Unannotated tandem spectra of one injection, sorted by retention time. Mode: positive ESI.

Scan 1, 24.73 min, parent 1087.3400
**Abundant (> 33 %)** 237.0790 238.0793
**Less abundant (8–33 %)** 239.0754
**Low abundance (≤ 8 %)** 207.0683 221.0826 223.0640 225.0463 240.0770 311.0981

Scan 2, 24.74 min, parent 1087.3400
**Abundant (> 33 %)** 237.1842 238.0860
**Less abundant (8–33 %)** 239.1278 311.1448 312.1279 355.0670 357.1004 832.1996 979.9764 1054.3638

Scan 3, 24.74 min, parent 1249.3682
**Abundant (> 33 %)** 1200.1804 1216.0634
**Less abundant (8–33 %)** 1127.8022 1199.4589
**Low abundance (≤ 8 %)** 977.4661 978.2681 1039.8844 1142.0195 1231.5139 1232.1515

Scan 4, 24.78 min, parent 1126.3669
**Abundant (> 33 %)** 697.5700 1042.5947 1109.7284
**Less abundant (8–33 %)** 711.6714 866.6648 895.8135 1039.2156 1067.4537 1071.8744 1076.9553

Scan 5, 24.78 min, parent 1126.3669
**Abundant (> 33 %)** 751.3858 865.5927 986.5408 1010.2446 1041.4481 1066.8390 1067.7418 1075.9362 1095.0464 1108.7946

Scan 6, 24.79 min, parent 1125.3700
**Abundant (> 33 %)** 1065.3707 1075.8214 1106.6471 1107.7275
**Less abundant (8–33 %)** 699.4101 866.3781 903.1631 1040.5447 1066.5260 1074.7695

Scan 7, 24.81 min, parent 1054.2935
**Abundant (> 33 %)** 149.0445 221.0839 225.0423 281.0505 282.0511 299.0609 341.0171 355.0689 356.0696
**Less abundant (8–33 %)** 147.0654

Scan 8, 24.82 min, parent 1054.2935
**Abundant (> 33 %)** 149.0444 221.0839 225.0425 281.0505 299.0608 341.0171 355.0689 359.0277
**Less abundant (8–33 %)** 147.0653 415.0356

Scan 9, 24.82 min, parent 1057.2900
**Abundant (> 33 %)** 147.0652 149.0444 221.0839 225.0421 281.0505 282.0510 341.0168 355.0687 356.0698 357.0666

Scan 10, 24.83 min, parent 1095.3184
**Abundant (> 33 %)** 1037.7690 1072.5973 1076.2590 1077.6888 1078.6554
**Less abundant (8–33 %)** 789.9410 851.8983 1011.7985 1055.5869

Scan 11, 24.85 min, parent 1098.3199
**Abundant (> 33 %)** 355.1020 1039.8610 1074.8629 1075.9423
**Less abundant (8–33 %)** 308.1544 790.7118 868.7000 1013.2234 1027.0283 1080.3925

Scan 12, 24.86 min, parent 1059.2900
**Abundant (> 33 %)** 149.0446 221.0840 281.0508 282.0512 283.0479 341.0172 343.0148 355.0693 356.0695 357.0669

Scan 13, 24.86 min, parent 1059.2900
**Abundant (> 33 %)** 281.0000 282.9677 355.0035 356.0354 357.0128 357.9948 431.0046
**Less abundant (8–33 %)** 282.0047 432.0125 506.0198

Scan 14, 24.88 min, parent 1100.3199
**Abundant (> 33 %)** 324.9878 326.8722 1040.5735 1042.8110 1051.2086 1074.8480
**Less abundant (8–33 %)** 355.0240 925.9387 1041.3733 1081.2452

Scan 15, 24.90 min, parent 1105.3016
**Abundant (> 33 %)** 673.4314 760.6014 761.5473 1020.5385 1046.2605 1056.1350 1063.1915 1086.6935
**Less abundant (8–33 %)** 759.4431 1087.6981

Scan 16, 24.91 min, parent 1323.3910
**Abundant (> 33 %)** 237.0790
**Less abundant (8–33 %)** 207.0682 223.0637 238.0795 239.0755
**Low abundance (≤ 8 %)** 163.0607 207.0328 225.0436 281.0503 311.0975

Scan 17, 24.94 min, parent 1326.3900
**Abundant (> 33 %)** 237.0793 238.0797
**Less abundant (8–33 %)** 239.0757
**Low abundance (≤ 8 %)** 163.0601 207.0685 223.0635 224.0635 225.0469 281.0518 311.1010

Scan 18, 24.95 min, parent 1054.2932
**Abundant (> 33 %)** 149.0447 221.0843 225.0423 281.0508 299.0610 341.0172 355.0696 356.0693
**Less abundant (8–33 %)** 147.0655 282.0518

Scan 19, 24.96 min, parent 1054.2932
**Abundant (> 33 %)** 149.0446 221.0840 225.0425 281.0507 299.0609 341.0173 355.0692
**Less abundant (8–33 %)** 147.0654 359.0275 415.0356

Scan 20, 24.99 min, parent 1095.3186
**Abundant (> 33 %)** 665.1552 772.7683 786.9272 789.5917 980.5278 1014.1343 1037.7759 1075.8748 1076.8934 1078.0481

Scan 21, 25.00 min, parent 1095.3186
**Abundant (> 33 %)** 729.4753 785.5165 1048.2227 1075.6075 1077.4619
**Less abundant (8–33 %)** 788.5391 933.8795 984.8580 1046.3350 1059.6906

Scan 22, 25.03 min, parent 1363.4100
**Abundant (> 33 %)** 752.4807 753.3226 1080.5526 1113.0426 1300.6119 1301.7157 1302.8428 1316.5493 1336.4497 1345.7189

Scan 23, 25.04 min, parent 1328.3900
**Abundant (> 33 %)** 237.0791 238.0790 239.0752
**Less abundant (8–33 %)** 96.9085 346.1695 422.0501 479.9586 550.7601 560.4336 830.8545

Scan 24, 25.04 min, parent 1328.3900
**Abundant (> 33 %)** 1279.2253
**Less abundant (8–33 %)** 1277.9984
**Low abundance (≤ 8 %)** 1053.8151 1054.9950 1056.4059 1057.3340

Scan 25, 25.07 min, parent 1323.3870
**Abundant (> 33 %)** 1275.1936
**Less abundant (8–33 %)** 672.5181 673.5319 674.6350 1274.5781
**Low abundance (≤ 8 %)** 1051.0699 1052.0848 1053.1096 1273.5685

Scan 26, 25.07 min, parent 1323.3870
**Abundant (> 33 %)** 237.0790
**Less abundant (8–33 %)** 238.0800 672.6241
**Low abundance (≤ 8 %)** 201.7727 223.0630 617.4034 673.6325 677.5872 981.6583 998.8881

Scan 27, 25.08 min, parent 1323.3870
**Abundant (> 33 %)** 672.5603 673.5396 1273.5731 1274.2355
**Low abundance (≤ 8 %)** 977.4005 1051.2343 1052.2316

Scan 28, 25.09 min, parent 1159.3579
**Abundant (> 33 %)** 237.0790
**Less abundant (8–33 %)** 207.0674 238.0792 239.0759
**Low abundance (≤ 8 %)** 221.0882 232.0848 360.2483 392.3936 414.3276 438.3389

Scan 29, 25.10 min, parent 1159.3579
**Abundant (> 33 %)** 237.1319 238.0199 311.0954 354.9935
**Less abundant (8–33 %)** 356.2351 357.0554 385.1227 429.0661 905.1780 1128.3851

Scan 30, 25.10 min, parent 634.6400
**Abundant (> 33 %)** 264.2684 265.2716
**Less abundant (8–33 %)** 252.2682 253.2717 266.2750 282.2787 283.2820 368.3884 616.6364
**Low abundance (≤ 8 %)** 284.2847

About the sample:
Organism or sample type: Homo sapiens
Instrument: LTQ Velos ETD
Material: blood plasma
Method: LC-MS/MS lipidomics positive mode
Clinical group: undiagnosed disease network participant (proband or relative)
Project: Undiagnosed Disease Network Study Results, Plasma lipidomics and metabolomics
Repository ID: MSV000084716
